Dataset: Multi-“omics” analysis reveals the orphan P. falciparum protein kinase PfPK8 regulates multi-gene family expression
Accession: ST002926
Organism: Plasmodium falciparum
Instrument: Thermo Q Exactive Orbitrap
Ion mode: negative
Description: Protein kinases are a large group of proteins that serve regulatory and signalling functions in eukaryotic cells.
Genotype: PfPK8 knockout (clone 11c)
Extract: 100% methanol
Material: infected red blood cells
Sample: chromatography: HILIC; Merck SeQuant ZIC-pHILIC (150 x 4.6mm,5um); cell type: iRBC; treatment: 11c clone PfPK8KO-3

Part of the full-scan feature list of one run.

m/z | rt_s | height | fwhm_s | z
122.976 | 660 | 5.2e4 | 60 | -
437.168 | 661 | 4.3e5 | 18 | 1
562.119 | 661 | 4.9e4 | 16 | -
159.077 | 662 | 1.8e5 | 14 | -
459.150 | 662 | 5.5e4 | 16 | -
227.104 | 664 | 1.4e5 | 18 | -
267.096 | 664 | 7.4e4 | 19 | -
293.115 | 665 | 1.2e5 | 18 | -
103.015 | 665 | 7.9e4 | 98 | -
105.936 | 665 | 7.8e4 | 73 | -
396.185 | 665 | 7.4e4 | 30 | -
152.996 | 665 | 7.4e4 | 17 | -
115.004 | 665 | 5.4e4 | 34 | -
246.119 | 666 | 6.0e4 | 18 | -
473.311 | 666 | 5.7e4 | 71 | -
165.570 | 667 | 1.4e5 | 15 | -
370.102 | 667 | 5.4e4 | 14 | -
314.136 | 668 | 5.7e4 | 15 | -
189.088 | 669 | 2.7e5 | 15 | 1
354.129 | 669 | 2.0e5 | 19 | -
296.137 | 670 | 2.3e5 | 15 | -
784.150 | 670 | 2.0e5 | 16 | 1
376.115 | 670 | 5.6e4 | 22 | -
193.072 | 671 | 9.4e4 | 89 | -
166.071 | 671 | 5.0e4 | 16 | -
423.152 | 672 | 9.5e4 | 16 | -
453.335 | 673 | 7.1e4 | 77 | -
178.072 | 674 | 8.3e4 | 15 | -
513.210 | 675 | 2.6e5 | 17 | 1
96.970 | 675 | 1.8e5 | 18 | -
144.976 | 675 | 1.2e5 | 82 | -
242.078 | 675 | 8.7e4 | 18 | -
679.503 | 677 | 9.3e4 | 77 | -
130.099 | 678 | 7.0e4 | 7 | -
131.091 | 679 | 3.0e5 | 16 | -
207.075 | 680 | 1.6e5 | 15 | -
112.977 | 680 | 1.3e5 | 19 | -
130.077 | 680 | 1.0e5 | 12 | -
247.068 | 680 | 7.0e4 | 15 | -
863.576 | 680 | 6.3e4 | 12 | -
185.076 | 680 | 6.2e4 | 13 | 1
672.337 | 680 | 5.7e4 | 13 | 1
417.163 | 680 | 5.3e4 | 15 | -
227.140 | 680 | 4.9e4 | 81 | -
894.611 | 680 | 4.7e4 | 18 | 1
219.175 | 681 | 7.0e4 | 106 | -
251.065 | 681 | 6.7e4 | 16 | -
130.077 | 681 | 6.7e4 | 9 | -
426.191 | 681 | 6.4e4 | 18 | 1
467.324 | 681 | 5.4e4 | 74 | -
143.083 | 682 | 2.0e5 | 89 | -
423.186 | 682 | 7.0e4 | 12 | -
281.076 | 682 | 5.7e4 | 19 | -
255.110 | 682 | 5.0e4 | 21 | -
171.078 | 683 | 1.6e5 | 18 | -
667.440 | 683 | 1.0e5 | 16 | -
299.086 | 683 | 1.0e5 | 18 | -
260.089 | 684 | 3.6e5 | 15 | 1
269.076 | 684 | 1.0e5 | 17 | -
893.609 | 684 | 8.4e4 | 18 | -
637.430 | 685 | 6.3e4 | 15 | -
91.022 | 685 | 5.5e4 | 95 | -
302.136 | 685 | 5.3e4 | 29 | -
185.105 | 685 | 4.7e4 | 55 | -
112.996 | 686 | 7.4e4 | 13 | -
397.221 | 686 | 6.0e4 | 12 | -
353.158 | 687 | 2.2e5 | 13 | 1
112.979 | 687 | 9.2e4 | 7 | -
105.019 | 687 | 6.6e4 | 27 | -
215.126 | 687 | 5.0e4 | 12 | -
469.204 | 687 | 4.7e4 | 19 | -
653.331 | 691 | 6.8e4 | 24 | 1
177.041 | 694 | 2.7e5 | 33 | 1
225.065 | 695 | 3.9e5 | 15 | 1
414.170 | 695 | 1.2e5 | 13 | 1
534.197 | 695 | 8.4e4 | 15 | -
265.057 | 695 | 8.1e4 | 15 | -
444.210 | 696 | 1.4e5 | 16 | 1
241.039 | 696 | 1.2e5 | 14 | -
429.155 | 696 | 5.7e4 | 10 | -
149.046 | 697 | 1.5e5 | 23 | -
389.167 | 698 | 7.4e4 | 20 | -
216.099 | 700 | 6.6e4 | 17 | -
364.119 | 701 | 5.8e4 | 17 | -
496.216 | 701 | 5.0e4 | 20 | 1
469.339 | 702 | 4.8e4 | 25 | -
253.086 | 703 | 2.9e5 | 19 | -
384.845 | 703 | 4.5e4 | 14 | 3
250.037 | 704 | 6.1e4 | 73 | -
140.978 | 704 | 6.0e4 | 72 | -
204.913 | 705 | 6.6e4 | 71 | -
188.939 | 705 | 5.8e4 | 70 | -
112.994 | 706 | 1.4e5 | 8 | -
296.797 | 706 | 1.3e5 | 12 | 3
246.061 | 706 | 5.3e4 | 26 | -
445.699 | 707 | 1.1e5 | 11 | 2
892.406 | 708 | 1.6e5 | 14 | 1
112.996 | 708 | 7.6e4 | 7 | -
167.058 | 708 | 7.6e4 | 83 | -
226.103 | 708 | 7.3e4 | 15 | -
184.968 | 708 | 6.2e4 | 69 | -
855.365 | 708 | 4.7e4 | 17 | 1
699.479 | 708 | 4.6e4 | 45 | -
166.023 | 709 | 1.3e5 | 91 | -
246.109 | 709 | 7.7e4 | 19 | -
617.355 | 709 | 7.1e4 | 54 | 1
203.054 | 709 | 4.7e4 | 48 | -
393.164 | 709 | 4.6e4 | 15 | -
378.098 | 710 | 1.5e5 | 16 | 1
233.066 | 710 | 1.3e5 | 18 | -
264.060 | 710 | 9.2e4 | 13 | -
206.047 | 710 | 8.6e4 | 77 | -
227.065 | 710 | 4.9e4 | 17 | -
173.082 | 711 | 9.7e4 | 18 | -
181.072 | 712 | 3.7e5 | 78 | -
718.306 | 712 | 1.7e5 | 14 | 1
110.036 | 712 | 1.5e5 | 13 | -
247.081 | 712 | 8.2e4 | 13 | -
152.018 | 712 | 7.7e4 | 67 | -
173.046 | 712 | 5.9e4 | 98 | -
337.104 | 713 | 1.5e5 | 15 | 1
358.649 | 713 | 5.9e4 | 13 | -
116.960 | 714 | 1.6e5 | 83 | -
359.157 | 716 | 1.5e5 | 20 | -
122.968 | 716 | 1.0e5 | 73 | -
168.050 | 716 | 6.9e4 | 81 | -
100.986 | 717 | 3.2e5 | 85 | -
378.134 | 717 | 1.2e5 | 15 | 1
211.145 | 717 | 4.8e4 | 96 | -
145.062 | 718 | 2.2e5 | 15 | -
138.942 | 718 | 5.7e4 | 74 | -
761.479 | 718 | 4.7e4 | 72 | -
112.977 | 719 | 1.3e5 | 21 | -
160.949 | 719 | 8.8e4 | 85 | -
127.897 | 719 | 5.0e4 | 89 | -
273.097 | 719 | 4.8e4 | 10 | -
169.834 | 724 | 6.6e4 | 16 | -
199.805 | 725 | 4.4e5 | 4 | -
224.013 | 725 | 5.9e4 | 11 | -
92.928 | 726 | 1.8e5 | 5 | -
112.994 | 727 | 1.3e5 | 15 | -
403.556 | 727 | 1.2e5 | 12 | 2
118.952 | 727 | 4.6e4 | 14 | -
808.119 | 728 | 1.9e5 | 12 | 1
140.919 | 728 | 7.0e4 | 17 | -
254.698 | 728 | 6.3e4 | 11 | 3
531.255 | 729 | 1.7e5 | 14 | 1
830.100 | 729 | 5.4e4 | 11 | -
201.077 | 730 | 6.7e4 | 22 | -
96.964 | 731 | 1.1e5 | 6 | -
306.049 | 731 | 8.5e4 | 49 | -
142.917 | 731 | 8.3e4 | 19 | -
98.973 | 731 | 8.0e4 | 13 | -
245.114 | 733 | 4.1e5 | 19 | -
94.925 | 733 | 2.8e5 | 7 | -
757.423 | 733 | 1.6e5 | 12 | 1
504.210 | 733 | 1.4e5 | 16 | 1
211.001 | 733 | 1.1e5 | 15 | -
216.099 | 733 | 1.0e5 | 16 | -
167.837 | 733 | 4.9e4 | 13 | -
134.895 | 733 | 1.7e5 | 44 | -
112.977 | 734 | 1.7e5 | 7 | -
112.992 | 734 | 1.2e5 | 11 | -
121.030 | 735 | 2.6e5 | 136 | -
96.975 | 735 | 1.4e5 | 9 | -
247.062 | 735 | 1.2e5 | 31 | -
174.828 | 735 | 4.9e4 | 7 | -
290.088 | 736 | 1.4e5 | 23 | -
241.094 | 736 | 1.3e5 | 19 | -
301.936 | 736 | 7.9e4 | 13 | -
188.016 | 737 | 1.2e5 | 14 | -
405.109 | 737 | 5.1e4 | 11 | -
141.031 | 738 | 1.8e5 | 14 | -
303.933 | 738 | 9.0e4 | 14 | -
279.129 | 738 | 7.3e4 | 10 | -
179.039 | 738 | 6.2e4 | 12 | -
94.925 | 739 | 4.0e5 | 7 | -
389.168 | 739 | 3.3e5 | 18 | 1
256.059 | 739 | 2.0e5 | 23 | -
191.056 | 739 | 7.8e4 | 14 | -
400.130 | 739 | 4.7e4 | 11 | -
186.019 | 740 | 3.2e5 | 16 | -
939.642 | 740 | 7.9e4 | 22 | -
483.320 | 740 | 5.9e4 | 9 | -
642.347 | 740 | 5.5e4 | 9 | -
399.188 | 740 | 5.2e4 | 14 | -
258.056 | 741 | 6.1e4 | 23 | -
278.116 | 741 | 5.7e4 | 10 | -
941.644 | 741 | 5.4e4 | 16 | -
258.154 | 741 | 5.2e4 | 14 | -
406.210 | 741 | 4.8e4 | 18 | -
312.086 | 741 | 4.6e4 | 5 | -
405.227 | 742 | 2.2e5 | 40 | -
329.153 | 742 | 1.8e5 | 32 | 1
303.002 | 742 | 1.7e5 | 13 | -
299.136 | 742 | 1.6e5 | 17 | -
161.046 | 742 | 1.3e5 | 24 | -
437.224 | 742 | 1.2e5 | 36 | -
335.113 | 742 | 9.3e4 | 15 | -
96.959 | 742 | 8.9e4 | 8 | -
